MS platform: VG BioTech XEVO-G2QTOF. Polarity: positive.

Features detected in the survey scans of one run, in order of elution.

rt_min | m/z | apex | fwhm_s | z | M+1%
4.64 | 640.276 | 6.8e2 | 1 | - | -
4.64 | 810.344 | 7.0e2 | 2 | - | -
4.65 | 407.295 | 1.6e3 | 3 | - | -
4.65 | 605.365 | 1.0e3 | 2 | 1 | 50
4.65 | 623.380 | 8.5e2 | 2 | 1 | 31
4.65 | 347.057 | 1.2e3 | 2 | 1 | 18
4.65 | 549.208 | 6.4e2 | 1 | 1 | 53
4.65 | 83.086 | 1.2e3 | 4 | 1 | 12
4.65 | 786.433 | 8.9e2 | 3 | 1 | 36
4.66 | 572.263 | 1.3e3 | 1 | - | -
4.66 | 947.485 | 1.2e3 | 3 | 1 | 70
4.66 | 785.431 | 1.9e3 | 3 | 1 | 37
4.66 | 594.307 | 1.8e3 | 3 | - | -
4.66 | 567.228 | 1.8e3 | 7 | 1 | 31
4.66 | 459.299 | 1.1e3 | 2 | - | -
4.66 | 101.097 | 1.0e3 | 3 | - | -
4.66 | 311.237 | 1.7e3 | 3 | - | -
4.66 | 576.300 | 1.4e3 | 2 | - | -
4.66 | 397.133 | 8.7e2 | 3 | - | -
4.66 | 459.293 | 1.4e3 | 1 | - | -
4.66 | 175.149 | 6.8e2 | 1 | - | -
4.66 | 606.277 | 6.5e2 | 1 | 1 | 36
4.66 | 1338.856 | 6.2e2 | 1 | 1 | 42
4.66 | 593.296 | 9.8e2 | 3 | - | -
4.67 | 329.248 | 1.9e3 | 4 | - | -
4.67 | 425.305 | 1.9e3 | 3 | 1 | 31
4.67 | 1338.507 | 9.6e2 | 3 | 1 | 48
4.67 | 565.213 | 8.8e2 | 4 | - | -
4.67 | 325.112 | 8.6e2 | 4 | - | -
4.67 | 933.506 | 7.6e2 | 3 | 1 | 62
4.67 | 1003.883 | 6.8e2 | 2 | - | -
4.67 | 425.311 | 9.5e2 | 1 | - | -
4.68 | 1339.198 | 8.1e2 | 1 | - | -
4.68 | 1338.843 | 1.0e3 | 1 | - | -
4.68 | 441.297 | 1.5e3 | 3 | - | -
4.68 | 423.288 | 8.6e2 | 1 | - | -
4.68 | 443.317 | 7.5e2 | 2 | - | -
4.68 | 175.149 | 6.4e2 | 2 | - | -
4.68 | 235.170 | 8.5e2 | 3 | - | -
4.68 | 1338.175 | 7.4e2 | 3 | 1 | 99
